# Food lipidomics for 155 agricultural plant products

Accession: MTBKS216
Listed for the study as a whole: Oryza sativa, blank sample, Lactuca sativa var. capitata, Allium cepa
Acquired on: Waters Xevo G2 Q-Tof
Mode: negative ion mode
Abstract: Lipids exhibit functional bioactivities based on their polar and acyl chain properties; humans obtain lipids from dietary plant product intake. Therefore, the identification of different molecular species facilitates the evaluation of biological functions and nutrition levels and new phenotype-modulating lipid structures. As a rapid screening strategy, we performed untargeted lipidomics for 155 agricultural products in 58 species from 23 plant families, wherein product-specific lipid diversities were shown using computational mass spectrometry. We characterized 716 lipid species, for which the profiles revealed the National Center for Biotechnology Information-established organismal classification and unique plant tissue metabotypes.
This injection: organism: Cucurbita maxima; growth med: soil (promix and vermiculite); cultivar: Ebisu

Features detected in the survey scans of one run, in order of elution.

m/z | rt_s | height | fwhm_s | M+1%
158.979 | 433 | 2.8e2 | 3 | -
124.051 | 433 | 2.5e2 | 5 | -
144.880 | 433 | 3.6e2 | 3 | -
695.461 | 433 | 5.8e2 | 7 | -
937.535 | 433 | 4.9e2 | 4 | -
868.614 | 433 | 2.6e2 | 4 | -
897.712 | 434 | 2.5e2 | 4 | -
219.846 | 434 | 3.4e2 | 3 | -
605.584 | 434 | 3.2e2 | 3 | -
100.933 | 434 | 4.9e2 | 8 | -
952.520 | 434 | 3.1e2 | 3 | -
939.547 | 435 | 4.4e2 | 2 | -
1445.958 | 435 | 4.3e2 | 2 | -
255.825 | 435 | 2.1e2 | 2 | -
870.625 | 435 | 2.2e2 | 2 | -
162.839 | 435 | 3.5e2 | 3 | -
1446.951 | 435 | 3.3e2 | 2 | -
136.049 | 435 | 2.5e2 | 2 | -
120.056 | 435 | 2.3e2 | 2 | -
822.532 | 435 | 2.3e2 | 2 | -
158.975 | 436 | 5.7e2 | 2 | -
672.467 | 436 | 3.1e2 | 1 | -
123.056 | 436 | 2.6e2 | 1 | -
182.836 | 437 | 4.8e2 | 2 | -
144.884 | 437 | 4.1e2 | 1 | -
231.936 | 437 | 2.3e2 | 3 | -
896.700 | 437 | 3.9e2 | 2 | -
142.884 | 437 | 2.8e2 | 4 | -
534.533 | 437 | 2.8e2 | 3 | -
841.588 | 437 | 2.7e2 | 2 | -
194.077 | 438 | 2.4e2 | 2 | -
692.435 | 438 | 4.7e2 | 2 | -
672.479 | 438 | 4.4e2 | 1 | -
144.879 | 438 | 3.1e2 | 2 | -
1443.919 | 438 | 2.1e2 | 1 | -
698.468 | 438 | 2.0e2 | 2 | -
201.958 | 438 | 3.8e2 | 3 | -
870.617 | 438 | 2.2e2 | 1 | -
1441.912 | 438 | 2.2e2 | 2 | -
199.808 | 439 | 2.7e2 | 3 | -
124.051 | 439 | 2.1e2 | 2 | -
533.530 | 439 | 6.5e2 | 2 | -
800.557 | 439 | 2.8e2 | 4 | -
144.883 | 439 | 3.1e2 | 2 | -
896.640 | 440 | 4.2e2 | 4 | -
130.040 | 440 | 3.3e2 | 2 | -
485.286 | 440 | 3.1e2 | 5 | -
157.934 | 440 | 2.7e2 | 2 | -
840.581 | 440 | 2.1e2 | 2 | -
320.718 | 440 | 2.8e2 | 4 | -
508.520 | 440 | 8.1e2 | 4 | -
670.454 | 440 | 7.2e2 | 12 | -
937.528 | 440 | 6.2e2 | 6 | -
219.846 | 440 | 4.7e2 | 4 | -
160.840 | 440 | 2.4e2 | 6 | -
1447.986 | 440 | 2.0e2 | 2 | 51
139.008 | 441 | 2.6e2 | 3 | -
737.448 | 441 | 2.1e2 | 2 | -
868.620 | 441 | 2.9e2 | 2 | -
148.052 | 441 | 2.7e2 | 2 | -
1423.971 | 441 | 2.0e2 | 3 | -
158.976 | 441 | 5.1e2 | 5 | -
868.606 | 441 | 3.3e2 | 4 | -
692.445 | 441 | 2.3e2 | 3 | -
509.517 | 441 | 2.3e2 | 2 | -
322.714 | 442 | 2.5e2 | 3 | -
1443.926 | 442 | 2.2e2 | 2 | -
938.526 | 442 | 6.8e2 | 1 | -
533.535 | 442 | 3.1e2 | 1 | -
199.805 | 442 | 4.9e2 | 3 | -
800.534 | 443 | 2.2e2 | 3 | -
162.839 | 443 | 2.8e2 | 7 | -
697.491 | 443 | 3.5e2 | 4 | -
754.426 | 443 | 3.1e2 | 1 | -
631.608 | 443 | 2.3e2 | 2 | -
789.398 | 443 | 2.1e2 | 3 | -
195.810 | 443 | 8.3e2 | 7 | -
100.935 | 443 | 7.8e2 | 3 | -
142.885 | 443 | 4.2e2 | 3 | -
199.808 | 444 | 5.4e2 | 2 | -
941.751 | 444 | 4.1e2 | 4 | -
144.880 | 444 | 6.8e2 | 3 | -
695.460 | 444 | 5.5e2 | 5 | -
1261.919 | 444 | 2.2e2 | 2 | -
937.527 | 445 | 4.8e2 | 3 | -
195.814 | 445 | 7.7e2 | 2 | -
868.615 | 445 | 5.3e2 | 2 | 45
694.450 | 445 | 3.4e2 | 2 | -
221.843 | 445 | 3.3e2 | 3 | -
910.721 | 445 | 4.3e2 | 1 | -
485.291 | 445 | 2.1e2 | 2 | -
673.483 | 446 | 3.1e2 | 2 | -
123.056 | 446 | 2.6e2 | 2 | -
320.713 | 446 | 3.2e2 | 2 | -
697.479 | 446 | 5.8e2 | 4 | -
138.020 | 446 | 3.3e2 | 1 | -
767.411 | 446 | 2.8e2 | 4 | -
940.543 | 446 | 2.5e2 | 1 | -
1447.972 | 446 | 2.1e2 | 4 | -
136.051 | 446 | 2.0e2 | 2 | -
692.439 | 447 | 4.9e2 | 3 | -
158.981 | 447 | 2.4e2 | 2 | -
216.914 | 447 | 2.2e2 | 3 | -
106.039 | 447 | 2.8e2 | 3 | -
322.716 | 447 | 2.6e2 | 1 | -
732.442 | 447 | 2.1e2 | 1 | -
693.454 | 447 | 7.2e2 | 3 | -
1449.975 | 447 | 3.1e2 | 2 | -
937.543 | 447 | 7.7e2 | 3 | -
951.517 | 447 | 5.6e2 | 5 | -
911.726 | 447 | 2.1e2 | 3 | -
199.808 | 448 | 6.8e2 | 6 | -
693.443 | 448 | 6.1e2 | 2 | -
695.473 | 448 | 4.7e2 | 2 | -
954.528 | 448 | 2.7e2 | 1 | -
939.545 | 448 | 5.1e2 | 1 | -
840.573 | 448 | 3.5e2 | 2 | -
137.030 | 448 | 3.4e2 | 5 | -
120.056 | 448 | 2.4e2 | 4 | -
698.476 | 448 | 2.2e2 | 4 | -
158.974 | 448 | 4.0e2 | 3 | -
320.715 | 448 | 3.9e2 | 2 | -
123.055 | 448 | 2.8e2 | 2 | -
910.731 | 448 | 2.3e2 | 4 | -
139.055 | 448 | 2.3e2 | 2 | -
937.531 | 449 | 7.8e2 | 2 | -
694.455 | 449 | 3.7e2 | 2 | -
727.416 | 449 | 2.1e2 | 1 | -
975.812 | 449 | 3.0e2 | 3 | -
121.042 | 450 | 2.4e2 | 2 | -
990.799 | 450 | 2.3e2 | 3 | -
672.472 | 450 | 5.4e2 | 2 | -
144.879 | 450 | 5.4e2 | 4 | -
123.059 | 450 | 3.6e2 | 1 | -
789.407 | 450 | 2.3e2 | 2 | -
897.663 | 451 | 4.7e2 | 2 | -
940.541 | 451 | 2.2e2 | 2 | -
221.839 | 451 | 2.0e2 | 2 | -
789.396 | 451 | 3.2e2 | 3 | -
673.475 | 451 | 3.0e2 | 4 | -
322.714 | 451 | 2.9e2 | 4 | -
944.761 | 451 | 5.3e2 | 5 | -
148.051 | 451 | 2.9e2 | 2 | -
100.933 | 452 | 5.5e2 | 2 | -
127.051 | 452 | 5.0e2 | 1 | -
699.497 | 452 | 3.2e2 | 2 | -
951.512 | 452 | 2.4e2 | 4 | -
767.422 | 452 | 2.4e2 | 2 | -
160.846 | 452 | 2.4e2 | 4 | -
933.741 | 452 | 3.0e2 | 3 | -
672.474 | 452 | 7.3e2 | 5 | -
692.426 | 452 | 3.0e2 | 3 | -
1211.889 | 453 | 4.3e2 | 1 | -
1421.946 | 453 | 2.6e2 | 2 | -
320.714 | 453 | 4.6e2 | 4 | -
255.829 | 453 | 2.8e2 | 2 | -
536.436 | 453 | 6.6e2 | 3 | -
142.882 | 453 | 4.8e2 | 4 | -
822.529 | 453 | 3.3e2 | 4 | -
695.471 | 454 | 6.2e2 | 2 | -
106.043 | 454 | 2.3e2 | 2 | -
137.011 | 454 | 2.0e2 | 1 | -
698.477 | 454 | 4.5e2 | 2 | -
952.520 | 454 | 3.0e2 | 2 | -
144.881 | 454 | 6.4e2 | 3 | -
199.804 | 454 | 4.3e2 | 2 | -
841.568 | 454 | 2.5e2 | 2 | -
673.475 | 454 | 6.4e2 | 2 | -
943.753 | 454 | 5.6e2 | 2 | -
521.534 | 454 | 2.9e2 | 3 | -
1525.154 | 454 | 2.6e2 | 2 | -
219.845 | 455 | 5.5e2 | 8 | -
158.971 | 455 | 3.9e2 | 2 | -
125.034 | 455 | 2.6e2 | 2 | -
699.493 | 455 | 4.2e2 | 2 | -
1444.907 | 455 | 3.8e2 | 2 | -
134.036 | 455 | 2.8e2 | 3 | -
146.878 | 456 | 2.5e2 | 4 | -
158.974 | 456 | 4.1e2 | 1 | -
138.030 | 456 | 3.4e2 | 2 | -
767.421 | 456 | 3.0e2 | 2 | -
694.458 | 456 | 6.1e2 | 5 | -
840.591 | 456 | 2.6e2 | 1 | -
692.441 | 456 | 5.8e2 | 6 | -
975.822 | 456 | 5.5e2 | 3 | -
789.406 | 456 | 2.8e2 | 4 | -
698.468 | 457 | 3.3e2 | 2 | -
1524.173 | 457 | 2.8e2 | 2 | -
195.813 | 457 | 7.2e2 | 2 | -
144.883 | 457 | 5.3e2 | 1 | -
696.460 | 457 | 4.0e2 | 2 | -
939.554 | 457 | 2.9e2 | 3 | -
1447.947 | 457 | 2.6e2 | 3 | -
746.601 | 457 | 2.1e2 | 4 | -
221.844 | 457 | 3.9e2 | 3 | -
136.055 | 457 | 2.7e2 | 2 | -
954.531 | 458 | 2.7e2 | 2 | -
322.713 | 458 | 5.8e2 | 3 | -
937.527 | 458 | 5.7e2 | 4 | -
106.044 | 458 | 2.6e2 | 1 | -
